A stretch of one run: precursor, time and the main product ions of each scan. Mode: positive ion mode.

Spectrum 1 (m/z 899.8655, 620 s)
TOP (60-100%): 599.4984,600.5014,601.5132,602.5162,882.7532
HIGH (25-60%): 604.5329
MID (5-25%): 263.2373,339.2892,603.5341,864.7460,896.8969
LOW (0-5%): 261.2217,264.2405,265.2527,337.2739,340.2925,598.4871

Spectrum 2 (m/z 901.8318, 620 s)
TOP (60-100%): 601.5089,602.5152,603.5231,604.5270,884.7644
HIGH (25-60%): 184.0738,600.5037
MID (5-25%): 59.0633,597.8602,599.4981,605.5389,606.5395,613.8879,866.7522,898.8847
LOW (0-5%): 185.0761,596.8547

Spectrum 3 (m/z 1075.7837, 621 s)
TOP (60-100%): 195.0365,1075.7814
MID (5-25%): 116.9685

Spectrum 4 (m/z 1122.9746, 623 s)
TOP (60-100%): 1104.9707,1122.9773
MID (5-25%): 485.3837,592.5659,620.5963,638.6080,640.6231,648.6276,696.6862,928.7709,1087.9607,1105.9773
LOW (0-5%): 513.4146,602.5874,666.6393,676.6614,678.6732,694.6675

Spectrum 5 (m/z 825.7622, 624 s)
TOP (60-100%): 825.7626
HIGH (25-60%): 551.4937,552.4973
MID (5-25%): 524.4756,525.4774,526.4814,550.4907,553.5109,554.5142,578.5222,579.5244,580.5292
LOW (0-5%): 523.4722,549.4877,577.5167,808.7266

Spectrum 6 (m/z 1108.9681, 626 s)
TOP (60-100%): 1090.9525,1108.9814
MID (5-25%): 644.6305,651.6465,662.6458,808.6979,809.7063,872.7095,914.7589,1091.9572
LOW (0-5%): 626.6320,652.6606

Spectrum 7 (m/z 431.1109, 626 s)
TOP (60-100%): 195.0364,237.0843
MID (5-25%): 116.9683,431.1105
LOW (0-5%): 134.9783

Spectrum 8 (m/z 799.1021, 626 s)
TOP (60-100%): 217.0184,411.0469
HIGH (25-60%): 605.0729
MID (5-25%): 587.0563,799.1032

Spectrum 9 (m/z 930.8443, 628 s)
TOP (60-100%): 930.8348
MID (5-25%): 100.1132,601.5114,603.5267,872.7072
LOW (0-5%): 184.0735,185.0764,263.2350,265.2527,339.2908,575.5074,602.5460,602.9118,603.1224,883.7721,927.8402

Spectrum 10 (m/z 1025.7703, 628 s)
TOP (60-100%): 195.0368,1025.7671
MID (5-25%): 116.9685

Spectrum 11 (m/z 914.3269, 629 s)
TOP (60-100%): 610.8716,914.3217
HIGH (25-60%): 609.8647,611.8777,612.8836
MID (5-25%): 608.8586,613.8898

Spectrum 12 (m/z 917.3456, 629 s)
TOP (60-100%): 612.8818,613.8887,917.3383
MID (5-25%): 611.8777,614.8952
LOW (0-5%): 610.8945,914.3965

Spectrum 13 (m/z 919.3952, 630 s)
TOP (60-100%): 613.8884,614.8917
MID (5-25%): 612.8856,615.9003

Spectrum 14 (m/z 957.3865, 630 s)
TOP (60-100%): 59.0633
HIGH (25-60%): 100.1136
MID (5-25%): 763.5948

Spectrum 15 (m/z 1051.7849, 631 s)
TOP (60-100%): 195.0363,1051.7787
LOW (0-5%): 116.9687

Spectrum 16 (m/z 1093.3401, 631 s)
TOP (60-100%): 195.0364,1093.3391
MID (5-25%): 237.0826,1074.9565,1075.9578
LOW (0-5%): 116.9690,196.0398

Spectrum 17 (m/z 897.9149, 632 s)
TOP (60-100%): 589.5088,591.5311,601.5181,603.5324
HIGH (25-60%): 184.0731,575.4999
MID (5-25%): 185.0773,207.9998,587.6281,599.5074,602.5163,617.5383,690.6377,690.6709,712.6415,714.6428,837.6505,837.6795,838.6410,862.7947,871.7680,897.9266

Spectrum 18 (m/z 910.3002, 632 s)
TOP (60-100%): 910.3029
MID (5-25%): 605.8387,606.8492,607.8563,608.8629,609.8652,610.8682,611.8816,905.7487
LOW (0-5%): 601.5108,603.5190,604.8287,612.8868,613.8995,623.5033,625.5164

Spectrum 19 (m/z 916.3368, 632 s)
TOP (60-100%): 611.8782,612.8849,916.3362
HIGH (25-60%): 613.8905
MID (5-25%): 610.8714
LOW (0-5%): 614.8948

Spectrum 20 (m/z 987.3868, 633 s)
TOP (60-100%): 905.7592,987.3855
MID (5-25%): 88.0773
LOW (0-5%): 929.7617

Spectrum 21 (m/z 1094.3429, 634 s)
TOP (60-100%): 195.0359,900.7321,1094.3445
LOW (0-5%): 116.9678,196.0418,1075.9478,1075.9771

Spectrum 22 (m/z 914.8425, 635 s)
TOP (60-100%): 601.5183,615.5341,617.5494
HIGH (25-60%): 897.7875
MID (5-25%): 603.5350,610.8720,611.8784,629.5503
LOW (0-5%): 587.5013,589.5161,599.5021,612.8842,879.7827

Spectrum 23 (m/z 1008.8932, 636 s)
TOP (60-100%): 1008.8903
MID (5-25%): 603.0319,797.0659,814.6656,814.6909
LOW (0-5%): 100.1135,184.0731,551.5033,577.5157,604.5386,621.0443,639.4985,640.4971,665.5264,666.5063,813.6944,814.7392,815.0886,850.7941,907.8047,973.0693,1005.6219

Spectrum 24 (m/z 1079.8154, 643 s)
TOP (60-100%): 195.0364
HIGH (25-60%): 1079.8145
MID (5-25%): 116.9682

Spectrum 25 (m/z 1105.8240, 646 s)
TOP (60-100%): 195.0360,1105.8256
MID (5-25%): 911.7839
LOW (0-5%): 116.9685,907.7625,910.7905,933.7836

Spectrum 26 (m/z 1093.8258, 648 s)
TOP (60-100%): 195.0363,1093.8241
MID (5-25%): 857.7492,899.7429,998.7969,1028.8314,1058.8857
LOW (0-5%): 116.9688,259.0653,758.5398,883.7748,1075.9374

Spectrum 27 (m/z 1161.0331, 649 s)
TOP (60-100%): 1143.0215,1161.0267
MID (5-25%): 630.6162
LOW (0-5%): 264.2684,612.6052,632.6308

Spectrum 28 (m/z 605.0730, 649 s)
TOP (60-100%): 217.0178,411.0470
MID (5-25%): 605.0814

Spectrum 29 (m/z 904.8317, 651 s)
TOP (60-100%): 603.5300,605.5451
HIGH (25-60%): 577.5169,631.5634,904.8248
MID (5-25%): 265.2529,606.5861,606.9544,607.1611,607.5476,887.8024,901.9307
LOW (0-5%): 339.2898,341.3056,607.3544

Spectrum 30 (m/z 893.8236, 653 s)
TOP (60-100%): 893.8293
MID (5-25%): 578.5197,591.5344,592.5369,593.5507,594.5536,605.5495,606.5538,620.5660
LOW (0-5%): 59.0629,253.2535,576.3776,577.5178,579.5295,580.5391,609.5312,611.5612,619.5655,828.6619,858.7155,876.7249

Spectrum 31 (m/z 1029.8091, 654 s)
TOP (60-100%): 871.7716
MID (5-25%): 195.0364
LOW (0-5%): 867.8247

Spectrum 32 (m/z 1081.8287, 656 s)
TOP (60-100%): 195.0360,1081.8268
MID (5-25%): 184.0731,887.7374
LOW (0-5%): 116.9681,871.7607

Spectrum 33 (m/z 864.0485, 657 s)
TOP (60-100%): 564.5418,590.5571
HIGH (25-60%): 563.5372,589.5532
MID (5-25%): 577.5195,578.5192,604.5380,846.7971
LOW (0-5%): 592.5721,603.5281,605.5410

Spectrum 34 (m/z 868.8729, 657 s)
TOP (60-100%): 580.5348,581.5373
HIGH (25-60%): 579.5324
LOW (0-5%): 253.2531,866.0315

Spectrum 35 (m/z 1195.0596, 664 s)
TOP (60-100%): 1195.0470
MID (5-25%): 668.6505,682.6714,882.8351,1160.0527,1177.0493,1178.0746
LOW (0-5%): 253.0917,332.3251,607.5771,654.6418,664.6492,866.8295,880.8384,881.8271,885.7947,1057.7437,1087.8253,1117.8387,1136.9036,1183.7191,1184.0498

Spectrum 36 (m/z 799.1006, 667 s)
TOP (60-100%): 411.0472
HIGH (25-60%): 217.0187,605.0727
MID (5-25%): 799.1026
LOW (0-5%): 393.0363,587.0641

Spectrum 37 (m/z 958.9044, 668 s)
TOP (60-100%): 659.5953
HIGH (25-60%): 601.5161,603.5316,661.6103
MID (5-25%): 575.5004,629.5468,631.5643,657.5790,685.6084,687.6284,900.7397,941.8515

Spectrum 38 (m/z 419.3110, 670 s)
TOP (60-100%): 149.0243
HIGH (25-60%): 127.1504,195.0369,402.3441
MID (5-25%): 57.0713,71.0884,167.0304,217.0178,225.0832,225.1534,232.9858,238.9159,253.0903,275.1679,293.1681,314.9764,314.9957,315.0237,359.0124,383.3269,402.2111
LOW (0-5%): 98.9869

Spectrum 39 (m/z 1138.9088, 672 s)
TOP (60-100%): 1138.9091
HIGH (25-60%): 502.2898,752.5543
LOW (0-5%): 459.2487

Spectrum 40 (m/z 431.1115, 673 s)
TOP (60-100%): 195.0363,237.0832
MID (5-25%): 116.9684,431.1099

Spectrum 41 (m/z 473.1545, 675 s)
TOP (60-100%): 195.0358,237.0829
MID (5-25%): 116.9680,279.0919,473.1525
LOW (0-5%): 134.9803,413.2598

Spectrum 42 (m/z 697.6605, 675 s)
TOP (60-100%): 59.0630,577.5084,599.5013,697.6506
HIGH (25-60%): 582.5291,582.5578,599.4736
MID (5-25%): 503.2983

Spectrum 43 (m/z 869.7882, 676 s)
TOP (60-100%): 869.7898
LOW (0-5%): 184.0763,207.9957,580.5320,581.5396,582.5405,684.5751,686.6150,809.6505,810.5958,811.6488

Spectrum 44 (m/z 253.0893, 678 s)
TOP (60-100%): 116.9688,195.0363
HIGH (25-60%): 59.0634
MID (5-25%): 134.9791,253.0892
LOW (0-5%): 88.9375

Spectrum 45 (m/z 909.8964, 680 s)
TOP (60-100%): 607.5632,608.5665

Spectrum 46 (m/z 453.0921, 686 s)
TOP (60-100%): 259.0648
HIGH (25-60%): 217.0185,453.0928

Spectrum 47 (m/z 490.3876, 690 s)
TOP (60-100%): 100.1134,490.3877
HIGH (25-60%): 195.0362,237.0831,238.0859
MID (5-25%): 116.9682,196.0391,296.1393,391.2884,432.1164
LOW (0-5%): 59.0622,83.0876,295.1329,430.0227,455.3454,473.2855,473.3334

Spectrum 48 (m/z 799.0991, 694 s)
TOP (60-100%): 411.0469
HIGH (25-60%): 217.0183,605.0751
MID (5-25%): 799.0983
LOW (0-5%): 393.0354,587.0622

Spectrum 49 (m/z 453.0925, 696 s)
TOP (60-100%): 259.0645
HIGH (25-60%): 217.0170,453.0910

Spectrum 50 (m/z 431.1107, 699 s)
TOP (60-100%): 195.0360,237.0832
MID (5-25%): 116.9679,431.1115
LOW (0-5%): 134.9787

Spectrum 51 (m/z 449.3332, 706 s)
TOP (60-100%): 59.0630
HIGH (25-60%): 195.0365
MID (5-25%): 116.9705,196.0400,197.0413,217.0153,232.9845,239.0006,253.0892,254.0918,254.9732,255.0965,272.9702,278.9862,344.9915,361.0380,368.3338,386.3452,388.9964,414.3458
LOW (0-5%): 255.1214,388.9470

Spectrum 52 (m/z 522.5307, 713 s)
TOP (60-100%): 522.5354
MID (5-25%): 448.4483,505.5053
LOW (0-5%): 112.1151,116.9683,184.0766,195.0381,270.3139,282.1098,298.3472,381.3389,434.4351,434.4530,464.2256,465.4701,487.3120,505.3069,520.8568

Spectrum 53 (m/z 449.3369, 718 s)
TOP (60-100%): 59.0628,449.3366
HIGH (25-60%): 195.0354
MID (5-25%): 116.9674,196.0404,197.0412,238.9985,254.0927,254.9991,255.0900,255.1886,361.0320,368.3287,373.0537,387.0768,388.9772,389.0041,405.0200
LOW (0-5%): 217.0178,253.0923,254.9754,328.9049

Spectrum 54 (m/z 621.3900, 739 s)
TOP (60-100%): 621.3915
MID (5-25%): 133.0856,427.0136,603.0254,612.8784
LOW (0-5%): 89.0594,177.1112,195.0369,217.0169,221.1364,232.9896,324.9065,411.0432,427.2391,427.2601,427.3249,526.2192,538.2594,556.2664,561.2078,561.2717,604.3655

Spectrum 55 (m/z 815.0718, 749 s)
TOP (60-100%): 184.0733,427.0128,603.0290,621.0399,797.0562
HIGH (25-60%): 815.0674
MID (5-25%): 185.0760,217.0176,232.9899,411.0467,796.6809
LOW (0-5%): 324.9072,445.0168

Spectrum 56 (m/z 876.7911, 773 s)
TOP (60-100%): 691.6499,876.7981
HIGH (25-60%): 577.5182
MID (5-25%): 603.5338,689.6428,690.6464

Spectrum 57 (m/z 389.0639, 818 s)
TOP (60-100%): 195.0364
HIGH (25-60%): 116.9684
MID (5-25%): 371.0537,389.0649
LOW (0-5%): 134.9788

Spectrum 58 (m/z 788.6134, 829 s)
TOP (60-100%): 788.6102
MID (5-25%): 184.0729,603.5311
LOW (0-5%): 690.6416

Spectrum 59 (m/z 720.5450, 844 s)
TOP (60-100%): 605.5491
HIGH (25-60%): 720.5540
LOW (0-5%): 703.5296

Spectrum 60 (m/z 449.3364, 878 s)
TOP (60-100%): 59.0629,449.3403
HIGH (25-60%): 195.0372
MID (5-25%): 116.9696,196.0420,197.0422,238.9989,253.0923,255.0945,361.0322,368.3461,388.9898
LOW (0-5%): 232.9854,254.0951,255.0028,255.1205,272.9737,300.9975,318.9913,364.8989,388.9521,389.1838

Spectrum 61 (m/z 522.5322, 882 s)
TOP (60-100%): 522.5352
MID (5-25%): 434.4322,505.5101
LOW (0-5%): 72.0830,184.0712,195.0332,270.3135,286.3078,298.3496,325.1119,328.2510,328.3175,372.9704,423.3528,437.1874,448.4490,451.4599,462.1703,463.1046,505.3142,520.8649,520.8999

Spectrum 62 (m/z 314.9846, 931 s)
TOP (60-100%): 314.9878
MID (5-25%): 98.9749,105.0326,116.9676,194.9620,227.0239,232.9914,242.1864,254.9725,254.9954,255.0494,256.9625,256.9808
LOW (0-5%): 59.0626,128.9531,159.0337,168.9922,217.0243,232.9347,279.2303,280.2349,298.2460

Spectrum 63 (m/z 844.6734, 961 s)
TOP (60-100%): 844.6743
MID (5-25%): 184.0731,659.5962
LOW (0-5%): 841.9622

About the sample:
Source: Mus musculus
Sample: strain: BKS (C57BLKS/J); genotype: wild type; material: sciatic nerve; time: 36 weeks of age; treatment: high-fat diet (54% kcal lard); method: QTOF positive mode
Study: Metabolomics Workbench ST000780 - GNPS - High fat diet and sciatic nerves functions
